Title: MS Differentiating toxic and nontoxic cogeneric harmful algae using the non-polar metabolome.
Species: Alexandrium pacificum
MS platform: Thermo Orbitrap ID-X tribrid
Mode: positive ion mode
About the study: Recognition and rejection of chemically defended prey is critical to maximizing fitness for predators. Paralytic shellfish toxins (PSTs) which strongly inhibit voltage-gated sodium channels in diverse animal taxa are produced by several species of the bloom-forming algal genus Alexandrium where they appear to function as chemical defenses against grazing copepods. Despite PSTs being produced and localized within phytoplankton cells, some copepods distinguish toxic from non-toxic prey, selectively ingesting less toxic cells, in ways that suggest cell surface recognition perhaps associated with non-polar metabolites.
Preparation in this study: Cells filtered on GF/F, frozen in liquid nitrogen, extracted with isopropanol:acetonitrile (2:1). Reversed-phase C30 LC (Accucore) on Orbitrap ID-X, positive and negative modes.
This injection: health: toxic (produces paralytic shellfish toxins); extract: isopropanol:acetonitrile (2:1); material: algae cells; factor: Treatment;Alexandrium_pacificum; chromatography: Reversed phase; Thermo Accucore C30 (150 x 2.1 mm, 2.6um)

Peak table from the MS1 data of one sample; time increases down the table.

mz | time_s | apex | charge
788.619 | 321 | 1.0e6 | 1
765.543 | 321 | 9.9e5 | 1
952.703 | 321 | 8.2e5 | 1
1253.987 | 321 | 7.5e5 | 1
966.718 | 321 | 7.3e5 | 1
646.577 | 322 | 2.0e6 | 1
592.521 | 322 | 7.3e5 | 1
618.546 | 322 | 6.6e5 | 1
1280.003 | 322 | 5.7e5 | 1
613.624 | 322 | 1.7e6 | 1
564.535 | 322 | 7.5e5 | -
719.593 | 323 | 1.9e6 | 1
735.661 | 323 | 1.3e6 | 1
950.687 | 323 | 1.1e6 | 1
924.693 | 323 | 8.9e5 | 1
627.640 | 323 | 8.8e5 | 1
548.501 | 323 | 5.8e5 | -
1189.008 | 323 | 5.6e5 | 1
685.552 | 323 | 1.3e6 | 1
1202.990 | 323 | 6.9e5 | 1
646.541 | 323 | 6.0e5 | 1
1167.026 | 323 | 5.9e5 | 1
679.470 | 324 | 1.9e6 | 1
948.671 | 324 | 1.0e6 | -
731.484 | 324 | 6.2e5 | 1
545.456 | 324 | 5.9e5 | 1
314.277 | 324 | 2.2e6 | 1
691.562 | 324 | 1.2e6 | 1
702.547 | 324 | 8.7e5 | -
728.619 | 324 | 7.0e5 | 1
311.237 | 325 | 1.8e6 | 1
907.522 | 325 | 1.1e6 | 1
173.448 | 325 | 1.1e6 | -
735.734 | 325 | 9.9e5 | -
742.635 | 325 | 6.5e5 | 1
510.488 | 325 | 5.9e5 | -
385.274 | 325 | 1.7e6 | 1
924.525 | 325 | 1.3e6 | -
928.533 | 325 | 9.6e5 | 1
1566.039 | 325 | 9.5e5 | 1
962.708 | 325 | 7.1e5 | 1
992.698 | 325 | 6.3e5 | -
632.525 | 326 | 3.7e6 | 1
717.578 | 326 | 8.4e5 | -
993.701 | 326 | 7.7e5 | -
860.661 | 326 | 7.0e5 | -
782.593 | 327 | 2.6e6 | 1
1325.063 | 327 | 2.4e6 | 1
779.565 | 327 | 1.1e6 | 1
536.504 | 327 | 7.8e5 | -
649.519 | 328 | 2.5e6 | 1
693.614 | 328 | 1.5e6 | 1
706.489 | 328 | 7.4e5 | -
949.675 | 328 | 6.8e5 | -
852.671 | 328 | 6.7e5 | 1
339.289 | 328 | 4.1e6 | 1
923.553 | 328 | 2.8e6 | 1
452.483 | 328 | 1.8e6 | 1
711.567 | 328 | 1.3e6 | 1
968.698 | 328 | 8.6e5 | 1
1356.034 | 329 | 3.5e6 | 1
1351.078 | 329 | 1.5e6 | 1
892.530 | 329 | 1.1e6 | -
1010.658 | 329 | 9.0e5 | 1
900.672 | 329 | 6.7e5 | -
936.693 | 329 | 6.5e5 | 1
173.449 | 329 | 6.5e5 | -
886.677 | 329 | 2.4e6 | 1
719.630 | 329 | 1.3e6 | 1
1012.724 | 330 | 3.6e6 | 1
705.486 | 330 | 1.3e6 | -
757.499 | 330 | 6.7e5 | 1
610.483 | 330 | 3.7e6 | 1
1096.818 | 330 | 1.3e6 | 1
956.755 | 330 | 1.2e6 | 1
1482.081 | 330 | 7.6e5 | 1
889.512 | 330 | 6.7e5 | 1
593.456 | 331 | 2.5e6 | 1
1082.802 | 331 | 1.7e6 | 1
910.677 | 331 | 9.8e5 | 1
914.708 | 331 | 7.6e5 | 1
970.771 | 331 | 6.4e5 | 1
478.389 | 332 | 1.5e6 | 1
1040.755 | 332 | 1.1e6 | 1
980.755 | 332 | 6.5e5 | 1
638.514 | 332 | 6.2e5 | 1
792.575 | 333 | 1.3e6 | 1
492.405 | 333 | 7.3e5 | -
616.530 | 334 | 2.0e6 | 1
800.604 | 334 | 7.0e5 | -
840.573 | 334 | 5.6e5 | 1
733.609 | 335 | 2.3e6 | 1
436.342 | 335 | 1.5e6 | 1
924.556 | 335 | 1.1e6 | 1
1010.658 | 335 | 7.8e5 | -
413.266 | 335 | 6.4e5 | 1
892.530 | 335 | 5.8e5 | -
631.452 | 336 | 6.1e5 | 1
523.472 | 336 | 1.7e6 | 1
1098.985 | 336 | 1.2e6 | 1
